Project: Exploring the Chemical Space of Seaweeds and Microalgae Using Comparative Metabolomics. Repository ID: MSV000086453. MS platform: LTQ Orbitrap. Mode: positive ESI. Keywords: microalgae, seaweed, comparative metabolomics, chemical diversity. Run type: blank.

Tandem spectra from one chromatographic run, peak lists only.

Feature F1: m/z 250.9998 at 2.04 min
>50%: m/z 98.984; 174.992
<5%: m/z 85.061; 91.068; 109.880; 127.163; 131.146; 183.135; 185.809

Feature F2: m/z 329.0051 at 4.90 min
>50%: m/z 251.000; 252.997
20-50%: m/z 174.992
5-20%: m/z 98.984; 176.989; 195.122; 252.003
<5%: m/z 175.996; 225.219; 228.902; 250.186; 253.287; 256.250; 283.173; 293.213; 293.253; 302.727; 323.162

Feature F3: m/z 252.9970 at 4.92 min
>50%: m/z 98.984; 174.992; 176.989
5-20%: m/z 98.117; 126.056; 165.015; 193.035; 210.230; 243.197; 246.298

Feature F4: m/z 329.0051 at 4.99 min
>50%: m/z 251.000; 252.997
20-50%: m/z 174.992
5-20%: m/z 98.984; 176.989; 252.003
<5%: m/z 84.108; 98.922; 190.127; 195.089; 195.123; 202.921; 220.983; 252.044; 256.199; 256.233; 261.063; 283.174

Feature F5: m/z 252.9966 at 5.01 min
>50%: m/z 98.984; 174.992; 176.989
5-20%: m/z 63.012; 68.057; 70.042; 85.970; 89.885; 156.086; 159.860; 171.999; 181.124; 199.148
<5%: m/z 93.040; 122.039

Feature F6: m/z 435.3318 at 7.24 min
>50%: m/z 226.191; 336.227
20-50%: m/z 209.165; 322.248; 417.321
5-20%: m/z 210.149; 228.159; 335.244; 337.231
<5%: m/z 182.154; 195.123; 227.194; 252.054; 256.188; 308.269; 309.253; 321.264; 418.324

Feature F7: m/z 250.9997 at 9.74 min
>50%: m/z 98.984; 174.992
<5%: m/z 56.926; 87.979; 119.117; 129.922; 152.948; 175.878; 192.219; 199.149

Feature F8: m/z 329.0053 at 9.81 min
>50%: m/z 251.000; 252.997
20-50%: m/z 174.992
5-20%: m/z 98.984; 176.989; 252.003
<5%: m/z 175.995; 195.122; 199.148; 228.902; 252.047; 256.249; 256.283; 287.936; 293.199; 293.215; 293.288; 293.343

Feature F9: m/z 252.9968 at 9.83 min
>50%: m/z 98.984; 174.992; 176.989
5-20%: m/z 68.079; 79.105; 80.911; 86.064; 102.075; 152.958; 162.854; 170.901; 184.094; 188.881; 199.158; 224.089; 237.905; 247.994

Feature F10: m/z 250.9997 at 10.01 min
>50%: m/z 98.984; 174.992
<5%: m/z 63.990; 85.977; 86.065; 93.996; 93.997; 106.933; 129.920; 137.860; 157.190; 210.982; 234.082; 234.782

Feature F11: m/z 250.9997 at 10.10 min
>50%: m/z 98.984; 174.992
<5%: m/z 57.046; 58.050; 59.893; 62.903; 77.044; 84.900; 97.007; 104.081; 111.923; 131.841; 137.998; 143.902; 186.926; 202.059; 215.968; 223.823

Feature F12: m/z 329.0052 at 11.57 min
>50%: m/z 251.000; 252.997
20-50%: m/z 174.992
5-20%: m/z 98.984; 176.989; 252.003
<5%: m/z 195.123; 240.732; 252.050; 253.053; 255.917; 260.147; 263.116; 282.039; 286.847; 293.266; 308.887; 311.221

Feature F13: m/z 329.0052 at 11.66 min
>50%: m/z 251.000; 252.997
20-50%: m/z 174.992
5-20%: m/z 98.984; 176.989; 252.003
<5%: m/z 131.042; 132.044; 195.122; 205.872; 252.065; 256.218; 256.285; 265.120; 266.150; 266.960; 293.302; 311.220

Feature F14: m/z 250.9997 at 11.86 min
>50%: m/z 98.984; 174.992
<5%: m/z 71.982; 87.872; 89.863; 96.089; 97.111; 177.168; 247.995; 248.798

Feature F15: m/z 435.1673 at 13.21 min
>50%: m/z 390.110
20-50%: m/z 267.059
5-20%: m/z 294.106; 308.032; 391.113
<5%: m/z 249.047; 268.063; 290.075; 295.109; 309.035; 331.127; 390.448; 391.284

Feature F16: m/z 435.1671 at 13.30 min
>50%: m/z 390.110
20-50%: m/z 267.059
5-20%: m/z 290.075; 294.106; 308.031; 391.113
<5%: m/z 249.048; 268.063; 309.037; 331.126; 345.054; 390.883; 391.284

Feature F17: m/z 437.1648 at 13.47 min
>50%: m/z 392.108
20-50%: m/z 269.057; 391.113
5-20%: m/z 267.059; 296.105; 310.029; 391.284; 393.111
<5%: m/z 252.063; 268.063; 270.060; 292.074; 294.106; 295.111; 308.031; 309.036; 333.125; 390.110

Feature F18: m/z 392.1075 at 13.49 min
>50%: m/z 269.057; 310.030
20-50%: m/z 267.059; 268.063
5-20%: m/z 270.061; 308.032; 309.036; 333.124; 347.050
<5%: m/z 149.024; 195.124; 271.065; 292.073; 293.088; 302.705; 311.033; 329.224; 337.653

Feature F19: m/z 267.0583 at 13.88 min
>50%: m/z 267.058
5-20%: m/z 66.073; 90.882; 90.961; 99.107; 139.139; 196.814; 199.165; 214.925; 235.903; 252.073; 256.150; 256.161; 256.294; 256.321

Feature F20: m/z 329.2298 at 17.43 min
>50%: m/z 251.000; 252.997
20-50%: m/z 174.992
5-20%: m/z 98.984; 176.989; 252.003
<5%: m/z 117.976; 127.166; 174.170; 199.152; 213.176; 237.878; 252.052; 256.271; 293.222; 293.345; 293.964; 302.722

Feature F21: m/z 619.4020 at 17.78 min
>50%: m/z 619.402
5-20%: m/z 391.284; 561.360
<5%: m/z 256.237; 256.262; 293.216; 293.283; 327.986; 387.235; 389.478; 445.279; 448.097; 495.376; 504.323; 519.277; 545.365; 563.377; 582.547

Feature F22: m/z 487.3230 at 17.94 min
>50%: m/z 429.282; 445.276
20-50%: m/z 387.234; 430.284
5-20%: m/z 120.105; 205.145; 225.895; 227.067; 228.917; 252.041; 256.291; 271.152; 293.339; 343.070; 371.240; 389.480; 446.278; 448.074

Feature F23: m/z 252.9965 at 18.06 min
>50%: m/z 98.984; 174.992; 176.989
<5%: m/z 99.027; 99.056; 100.988; 116.995; 175.092; 177.091

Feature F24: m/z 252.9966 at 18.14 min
>50%: m/z 98.984; 174.992; 176.989
<5%: m/z 99.027; 100.988; 116.995; 175.995; 194.999

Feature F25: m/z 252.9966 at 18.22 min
>50%: m/z 98.984; 174.992; 176.989
<5%: m/z 99.027; 99.056; 100.988; 116.995; 175.995; 193.002

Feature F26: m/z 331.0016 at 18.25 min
>50%: m/z 252.997
20-50%: m/z 174.992; 176.989; 254.994
5-20%: m/z 98.984; 252.003; 254.000
<5%: m/z 175.995; 177.992; 251.000; 253.173

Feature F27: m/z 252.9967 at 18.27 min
>50%: m/z 98.984; 174.992; 176.989
<5%: m/z 99.027; 100.988; 116.995; 159.935; 175.094; 175.995; 193.003

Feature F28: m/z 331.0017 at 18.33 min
>50%: m/z 252.997
20-50%: m/z 176.989; 254.994
5-20%: m/z 98.984; 174.992; 252.003; 254.000
<5%: m/z 175.995; 177.992; 251.000; 253.172

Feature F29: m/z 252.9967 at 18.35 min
>50%: m/z 98.984; 174.992; 176.989
<5%: m/z 83.060; 93.916; 99.027; 117.948; 118.034; 120.096; 121.994; 146.066; 147.833; 175.995; 188.964; 195.911; 201.957; 228.901; 230.196

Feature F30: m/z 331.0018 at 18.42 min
>50%: m/z 252.997
20-50%: m/z 176.989; 254.994
5-20%: m/z 98.984; 174.992; 252.003; 254.000
<5%: m/z 175.996; 177.992; 251.000; 253.171; 307.088

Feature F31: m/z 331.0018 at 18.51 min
>50%: m/z 252.997
20-50%: m/z 176.989; 254.994
5-20%: m/z 98.984; 174.992; 251.000; 252.003; 254.000
<5%: m/z 175.995; 177.993; 195.123; 253.172; 256.207; 256.249; 293.213; 302.732; 307.091; 320.735

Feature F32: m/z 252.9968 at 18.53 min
>50%: m/z 98.984; 174.992; 176.989
5-20%: m/z 199.154
<5%: m/z 198.797

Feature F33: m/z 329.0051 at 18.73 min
>50%: m/z 251.000; 252.997
20-50%: m/z 174.992
5-20%: m/z 98.984; 176.989; 252.003
<5%: m/z 175.995; 195.122; 253.171; 256.242; 284.165; 302.701

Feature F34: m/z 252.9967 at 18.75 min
>50%: m/z 98.984; 174.992; 176.989
<5%: m/z 94.940; 105.981; 143.189; 153.992; 159.168; 166.934; 172.110; 194.788; 219.946

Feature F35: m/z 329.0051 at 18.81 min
>50%: m/z 251.000; 252.997
20-50%: m/z 174.992
5-20%: m/z 98.984; 176.989; 252.003
<5%: m/z 90.969; 124.137; 166.108; 175.995; 195.139; 227.964; 235.179; 256.239; 284.165; 293.253; 293.283; 296.042

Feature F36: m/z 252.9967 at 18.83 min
>50%: m/z 98.984; 174.992; 176.989
5-20%: m/z 175.995; 199.153; 238.810
<5%: m/z 63.012; 90.091; 107.909; 161.897; 175.126; 199.206; 203.780

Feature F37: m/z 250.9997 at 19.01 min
>50%: m/z 98.984; 174.992
<5%: m/z 57.956; 76.013; 77.911; 87.886; 160.850; 190.174; 198.033; 222.164; 227.927; 244.145

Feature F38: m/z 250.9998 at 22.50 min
>50%: m/z 98.984; 174.992
5-20%: m/z 171.849; 199.147; 233.036; 248.824
<5%: m/z 58.032; 72.090; 92.909; 99.083; 115.966; 120.029; 125.880; 127.841; 132.934; 149.857; 189.058; 201.891

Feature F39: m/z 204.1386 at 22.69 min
>50%: m/z 189.115
20-50%: m/z 204.138
5-20%: m/z 71.081; 87.951; 117.001; 121.043; 161.846; 168.103; 176.001; 190.118
<5%: m/z 62.931; 79.958; 137.084; 157.954; 164.944; 166.195; 176.981

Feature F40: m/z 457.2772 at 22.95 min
>50%: m/z 313.162
20-50%: m/z 369.224; 391.284
5-20%: m/z 180.139; 256.195; 314.165; 370.227; 448.103
<5%: m/z 132.157; 243.234; 256.212; 256.235; 276.295; 295.813; 318.190; 318.701; 328.249; 455.318

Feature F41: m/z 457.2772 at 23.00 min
>50%: m/z 313.162
20-50%: m/z 369.224
5-20%: m/z 143.980; 174.155; 199.152; 250.930; 252.050; 256.307; 314.165; 329.210; 448.090
<5%: m/z 139.864; 161.053; 227.073; 256.205; 269.159; 293.053; 293.117

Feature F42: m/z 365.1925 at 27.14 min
>50%: m/z 309.130
5-20%: m/z 248.902; 256.126; 256.242; 302.755; 310.134; 349.046
<5%: m/z 110.988; 134.873; 143.124; 145.035; 156.201; 163.034; 176.841; 335.843

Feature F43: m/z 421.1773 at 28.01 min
>50%: m/z 277.158
20-50%: m/z 299.140
5-20%: m/z 133.065; 256.228; 278.161; 317.148; 391.283
<5%: m/z 113.030; 131.048; 139.032; 143.982; 145.151; 228.903; 255.263; 256.209; 256.268; 334.702; 398.205

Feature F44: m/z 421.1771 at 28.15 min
>50%: m/z 277.158
20-50%: m/z 299.140
5-20%: m/z 131.049; 133.065; 278.162
<5%: m/z 129.982; 134.067; 237.186; 256.190; 256.288; 293.104; 300.143; 302.698; 317.151; 329.213; 351.243; 375.277; 415.183

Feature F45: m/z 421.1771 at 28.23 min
>50%: m/z 277.158
20-50%: m/z 299.140
5-20%: m/z 131.049; 133.065; 199.159; 278.161; 300.143
<5%: m/z 160.068; 214.975; 236.020; 256.212; 256.225; 256.287; 268.308; 293.167; 317.150; 364.204; 373.704

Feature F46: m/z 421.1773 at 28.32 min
>50%: m/z 277.158
20-50%: m/z 299.140
5-20%: m/z 131.049; 239.149; 278.162; 329.221; 391.284
<5%: m/z 153.996; 199.161; 252.062; 256.284; 265.008; 292.979; 293.194; 300.144; 316.206; 373.701; 399.281

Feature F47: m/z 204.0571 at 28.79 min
>50%: m/z 169.089
5-20%: m/z 53.394; 56.042; 57.047; 57.810; 62.526; 65.186; 69.837; 80.490; 84.218; 85.840; 94.304; 130.542; 150.271; 180.518; 200.676

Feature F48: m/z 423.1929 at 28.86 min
>50%: m/z 279.174
20-50%: m/z 133.065; 301.156
5-20%: m/z 280.177; 302.159
<5%: m/z 134.068; 143.990; 180.909; 250.196; 252.058; 252.895; 256.209; 256.243; 256.318; 293.083; 300.143; 319.166; 329.216

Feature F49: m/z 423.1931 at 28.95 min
>50%: m/z 279.174
20-50%: m/z 133.065; 301.156
5-20%: m/z 280.177; 302.159
<5%: m/z 140.890; 179.811; 228.125; 240.152; 293.160; 293.191; 300.144; 319.166; 365.431; 369.883; 373.740; 376.686; 389.458

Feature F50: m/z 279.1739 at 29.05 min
>50%: m/z 133.065
5-20%: m/z 134.068; 252.066
<5%: m/z 104.963; 143.949; 149.170; 152.180; 154.985; 173.122; 190.104; 195.122; 199.164; 202.077; 202.258; 255.831; 256.174; 256.199; 256.208

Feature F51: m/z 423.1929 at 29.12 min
>50%: m/z 279.174
20-50%: m/z 133.065; 301.156
5-20%: m/z 280.177; 302.159; 319.167
<5%: m/z 130.171; 143.104; 189.939; 208.177; 256.241; 256.292; 293.090; 293.275; 299.335; 329.225; 352.200; 418.976

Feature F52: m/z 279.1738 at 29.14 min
>50%: m/z 133.065
5-20%: m/z 66.000; 72.066; 78.059; 94.968; 99.942; 190.168; 194.767; 207.802; 219.776; 252.065; 256.248; 256.276; 259.858

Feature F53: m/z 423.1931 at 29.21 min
>50%: m/z 279.174; 301.156
20-50%: m/z 133.065
5-20%: m/z 110.891; 152.010; 192.978; 199.142; 199.158; 252.059; 256.166; 280.177; 290.696; 293.063; 293.200; 293.367; 295.320; 319.166; 417.113

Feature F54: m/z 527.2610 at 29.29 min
>50%: m/z 480.247
5-20%: m/z 217.084; 376.200; 377.208; 378.216; 391.284; 423.213; 424.221; 467.240; 481.218; 496.241
<5%: m/z 256.319; 327.202; 379.188; 393.202; 436.222; 448.103; 509.407

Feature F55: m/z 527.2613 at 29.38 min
>50%: m/z 480.247
5-20%: m/z 217.083; 376.200; 377.208; 378.216; 423.213; 424.221; 481.217
<5%: m/z 329.217; 379.188; 392.194; 393.202; 420.226; 436.218; 448.103; 467.239; 496.242; 509.400

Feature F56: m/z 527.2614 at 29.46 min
>50%: m/z 480.247
5-20%: m/z 376.200; 377.208; 378.215; 391.284; 393.203; 423.213; 424.221; 481.219
<5%: m/z 217.083; 256.290; 327.198; 329.206; 379.185; 392.195; 448.085; 496.241; 509.402

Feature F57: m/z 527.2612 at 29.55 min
>50%: m/z 480.247
5-20%: m/z 376.200; 377.208; 378.217; 423.214; 424.221; 481.219
<5%: m/z 217.083; 252.059; 256.126; 293.185; 293.214; 293.273; 392.195; 394.213; 420.228; 436.219; 448.103

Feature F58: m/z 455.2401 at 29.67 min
>50%: m/z 408.226
5-20%: m/z 217.083; 232.107; 256.289; 377.207; 378.215; 379.186; 409.198; 424.221; 448.102
<5%: m/z 131.921; 155.058; 164.210; 174.131; 320.091; 329.219; 373.748; 441.395

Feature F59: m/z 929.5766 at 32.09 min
>50%: m/z 651.279
20-50%: m/z 652.283
5-20%: m/z 591.259
<5%: m/z 252.056; 329.214; 391.284; 429.246; 448.101; 532.434; 544.300; 592.262; 609.271; 619.247; 645.260; 650.277; 802.673; 854.727; 887.554

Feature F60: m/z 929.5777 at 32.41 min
>50%: m/z 651.279
20-50%: m/z 652.282
5-20%: m/z 591.258
<5%: m/z 256.224; 293.128; 293.305; 298.018; 302.691; 416.832; 472.954; 538.113; 592.260; 609.267; 645.266; 650.272; 653.016; 734.207; 799.607

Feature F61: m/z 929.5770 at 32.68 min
>50%: m/z 651.279
20-50%: m/z 652.282
5-20%: m/z 591.259; 799.605
<5%: m/z 252.060; 256.178; 302.730; 448.107; 473.028; 592.259; 609.271; 645.278; 650.271; 651.999; 716.516; 802.654; 841.075; 911.734

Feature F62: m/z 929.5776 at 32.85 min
>50%: m/z 651.279
5-20%: m/z 591.258; 652.282
<5%: m/z 252.040; 256.203; 260.845; 293.272; 329.198; 448.073; 592.262; 609.267; 645.226; 650.268; 651.999; 676.111; 799.603; 800.612; 802.663

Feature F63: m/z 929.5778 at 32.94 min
>50%: m/z 651.279
5-20%: m/z 591.258; 652.282
<5%: m/z 252.038; 256.310; 329.196; 380.816; 448.070; 520.783; 563.296; 592.261; 609.267; 645.229; 650.272; 766.978; 799.602; 854.056; 887.564

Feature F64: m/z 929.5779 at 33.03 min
>50%: m/z 651.279
5-20%: m/z 591.259; 652.282
<5%: m/z 256.089; 329.199; 448.077; 592.260; 609.269; 645.234; 650.276; 652.005; 652.947; 799.603; 800.601; 802.684; 817.055; 818.501; 887.558

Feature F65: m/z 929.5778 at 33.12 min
>50%: m/z 651.279
5-20%: m/z 591.259; 652.283
<5%: m/z 252.051; 293.163; 329.209; 448.091; 473.028; 592.267; 609.271; 615.492; 645.249; 645.818; 650.275; 799.603; 800.598; 802.658; 887.562

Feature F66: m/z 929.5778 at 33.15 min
>50%: m/z 651.279
20-50%: m/z 652.283
5-20%: m/z 591.259; 799.603
<5%: m/z 252.043; 256.217; 329.199; 448.076; 592.264; 609.273; 645.227; 650.270; 653.286; 790.076; 800.604; 802.666; 861.469; 911.730

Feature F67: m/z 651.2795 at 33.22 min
>50%: m/z 609.270
5-20%: m/z 591.259; 610.273
<5%: m/z 186.969; 252.049; 256.230; 256.265; 329.210; 331.009; 448.089; 472.978; 503.243; 586.165; 592.265; 599.688; 608.263; 619.254; 645.250

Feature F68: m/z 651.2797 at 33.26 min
>50%: m/z 609.269
20-50%: m/z 610.273
5-20%: m/z 591.260; 592.262
<5%: m/z 252.046; 256.319; 273.961; 293.218; 373.721; 397.894; 448.081; 478.427; 488.164; 503.243; 548.687; 608.264; 619.258; 645.238

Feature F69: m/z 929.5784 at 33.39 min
>50%: m/z 651.280
5-20%: m/z 591.259; 652.284; 799.604
<5%: m/z 250.158; 256.280; 340.958; 448.077; 481.720; 609.270; 619.252; 645.229; 650.274; 687.955; 736.288; 802.677; 817.420; 887.561

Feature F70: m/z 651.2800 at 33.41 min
>50%: m/z 609.270
20-50%: m/z 591.260
5-20%: m/z 610.275
<5%: m/z 199.147; 252.046; 260.088; 284.079; 293.212; 341.010; 448.079; 480.286; 503.246; 538.171; 548.661; 592.264; 608.261; 619.662; 645.239

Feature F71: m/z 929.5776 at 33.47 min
>50%: m/z 651.280
5-20%: m/z 591.260; 652.284; 799.605
<5%: m/z 293.214; 448.062; 538.145; 592.258; 619.252; 645.205; 647.587; 650.276; 650.560; 652.396; 790.125; 802.680; 861.480; 911.728

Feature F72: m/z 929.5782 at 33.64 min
>50%: m/z 651.281
5-20%: m/z 591.260; 652.285
<5%: m/z 252.049; 256.213; 293.266; 448.085; 592.263; 609.270; 619.262; 645.243; 650.275; 652.003; 652.951; 737.728; 799.603; 802.673; 861.482

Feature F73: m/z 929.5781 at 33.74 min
>50%: m/z 651.281
5-20%: m/z 591.260; 652.284; 799.606
<5%: m/z 252.045; 256.249; 329.205; 448.083; 473.014; 592.263; 609.270; 645.237; 650.272; 652.008; 652.978; 861.472; 887.568; 911.729

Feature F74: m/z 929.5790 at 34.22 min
>50%: m/z 651.282
5-20%: m/z 591.261; 652.285
<5%: m/z 252.041; 329.195; 448.072; 592.260; 609.272; 619.255; 645.227; 650.270; 652.015; 733.161; 734.306; 799.607; 802.664; 861.474; 911.732
